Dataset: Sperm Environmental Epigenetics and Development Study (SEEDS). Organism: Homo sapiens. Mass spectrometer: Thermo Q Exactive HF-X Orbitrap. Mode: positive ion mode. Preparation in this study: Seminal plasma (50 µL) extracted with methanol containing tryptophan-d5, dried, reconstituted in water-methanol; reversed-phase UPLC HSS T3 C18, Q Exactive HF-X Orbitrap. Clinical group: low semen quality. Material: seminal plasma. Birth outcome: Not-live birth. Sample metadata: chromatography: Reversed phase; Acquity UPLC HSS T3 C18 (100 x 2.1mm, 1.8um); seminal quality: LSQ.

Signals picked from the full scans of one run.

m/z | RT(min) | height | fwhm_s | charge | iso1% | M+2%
161.096 | 10.59 | 2.7e6 | 9 | - | - | -
436.154 | 10.59 | 2.4e6 | 5 | - | - | -
271.169 | 10.59 | 2.0e6 | 12 | - | - | -
171.080 | 10.59 | 2.0e6 | 7 | - | - | -
203.107 | 10.59 | 1.9e6 | 5 | - | - | -
255.174 | 10.59 | 1.9e6 | 8 | - | - | -
450.170 | 10.59 | 1.7e6 | 7 | - | - | -
367.248 | 10.61 | 6.7e6 | 6 | - | - | -
91.054 | 10.61 | 4.8e6 | 6 | - | - | -
757.450 | 10.61 | 2.5e6 | 4 | 1 | 51 | -
411.235 | 10.61 | 2.4e6 | 5 | - | - | -
349.237 | 10.63 | 1.3e7 | 6 | - | - | -
737.050 | 10.63 | 4.8e6 | 5 | - | - | -
219.138 | 10.63 | 3.9e6 | 6 | - | - | -
516.296 | 10.63 | 3.2e6 | 7 | - | - | -
725.424 | 10.63 | 3.2e6 | 6 | 1 | 45 | -
372.206 | 10.63 | 2.2e6 | 5 | - | - | -
289.216 | 10.65 | 3.5e7 | 5 | 1 | 18 | -
275.164 | 10.65 | 2.8e7 | 5 | 1 | 19 | -
391.179 | 10.65 | 2.6e7 | 9 | 1 | 22 | -
281.190 | 10.65 | 2.0e7 | 5 | 1 | 17 | -
83.804 | 10.65 | 1.4e7 | 4 | - | - | -
385.258 | 10.65 | 1.3e7 | 5 | 1 | 22 | -
389.141 | 10.65 | 1.1e7 | 6 | - | - | -
201.127 | 10.65 | 1.1e7 | 5 | - | - | -
83.805 | 10.65 | 1.1e7 | 5 | - | - | -
743.404 | 10.65 | 1.0e7 | 4 | - | - | -
420.159 | 10.65 | 9.4e6 | 6 | 1 | 22 | -
159.117 | 10.65 | 9.2e6 | 5 | - | - | -
423.205 | 10.65 | 8.6e6 | 6 | - | - | -
117.070 | 10.65 | 8.5e6 | 6 | - | - | -
93.802 | 10.65 | 8.5e6 | 5 | - | - | -
391.188 | 10.65 | 8.5e6 | 5 | - | - | -
229.159 | 10.65 | 7.5e6 | 5 | - | - | -
239.143 | 10.65 | 6.7e6 | 6 | - | - | -
93.803 | 10.65 | 6.3e6 | 5 | - | - | -
79.301 | 10.65 | 5.8e6 | 5 | - | - | -
391.141 | 10.65 | 5.4e6 | 6 | - | - | -
131.086 | 10.65 | 5.4e6 | 7 | - | - | -
115.054 | 10.65 | 5.2e6 | 6 | - | - | -
